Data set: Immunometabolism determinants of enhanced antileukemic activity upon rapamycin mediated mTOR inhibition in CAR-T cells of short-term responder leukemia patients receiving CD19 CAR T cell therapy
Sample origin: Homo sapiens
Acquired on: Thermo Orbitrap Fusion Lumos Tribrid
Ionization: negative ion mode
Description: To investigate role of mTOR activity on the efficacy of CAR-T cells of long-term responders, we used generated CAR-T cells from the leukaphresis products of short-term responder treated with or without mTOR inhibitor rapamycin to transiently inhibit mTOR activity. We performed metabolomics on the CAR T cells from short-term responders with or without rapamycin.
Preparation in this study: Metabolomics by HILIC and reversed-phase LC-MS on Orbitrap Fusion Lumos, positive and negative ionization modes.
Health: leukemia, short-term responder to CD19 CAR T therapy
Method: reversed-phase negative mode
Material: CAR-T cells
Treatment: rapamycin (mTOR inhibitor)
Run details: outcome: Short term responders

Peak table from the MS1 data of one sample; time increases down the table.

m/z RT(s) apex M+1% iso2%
341.7189 1079 1.5e5 - -
199.8507 1079 1.3e5 23 -
165.8440 1079 1.1e5 - -
287.7759 1079 7.4e4 - -
176.8844 1079 7.2e4 - -
224.8270 1080 6.9e5 - -
161.9137 1080 5.5e5 - -
201.9061 1080 3.8e5 - -
226.8241 1080 2.2e5 - -
268.8124 1080 1.0e5 - -
378.7786 1080 9.2e4 - -
282.8411 1080 6.7e4 - -
222.8300 1081 7.3e5 - -
273.8272 1081 3.4e5 - -
275.8241 1081 3.3e5 - -
278.8411 1081 1.4e5 - -
200.8589 1081 8.9e4 - -
245.8948 1081 2.7e5 - -
249.8489 1081 2.3e5 - -
209.9490 1081 1.7e5 - -
225.9266 1081 1.5e5 - -
251.8460 1081 1.4e5 - -
269.9064 1081 1.3e5 - -
277.8211 1081 1.1e5 - -
232.8589 1082 4.2e5 - -
259.8776 1082 1.7e5 - -
241.8992 1082 9.7e4 - -
116.9346 1082 9.5e4 - -
214.8800 1082 1.4e5 - -
283.8559 1086 1.0e5 - -
180.0337 1086 9.1e4 - -
135.9710 1086 1.7e5 - -
199.0071 1086 1.1e5 - -
342.8249 1089 1.1e5 - -
159.0075 1089 8.6e4 - -
162.9825 1091 2.7e5 - -
118.9925 1091 1.1e5 - -
410.8126 1093 7.5e4 - -
200.9980 1094 8.5e4 - -
223.9020 1095 1.1e5 - -
424.1144 1097 1.3e5 26 36
137.8990 1097 1.1e5 - -
181.8976 1098 6.4e4 - -
353.8559 1100 8.3e4 - -
135.9020 1100 3.4e5 - -
227.8944 1101 5.5e5 - -
197.9025 1101 2.9e5 - -
199.8989 1101 1.4e5 - -
235.9120 1101 7.5e4 - -
356.8306 1102 2.0e5 - -
350.8584 1102 1.2e5 - -
469.7813 1102 7.6e4 - -
424.8183 1103 1.6e5 - -
434.1431 1103 7.0e4 - -
420.8413 1104 4.0e5 - -
392.7806 1104 6.8e4 - -
498.7841 1105 1.1e5 - -
235.9149 1108 7.4e4 - -
305.8608 1109 6.7e4 - -
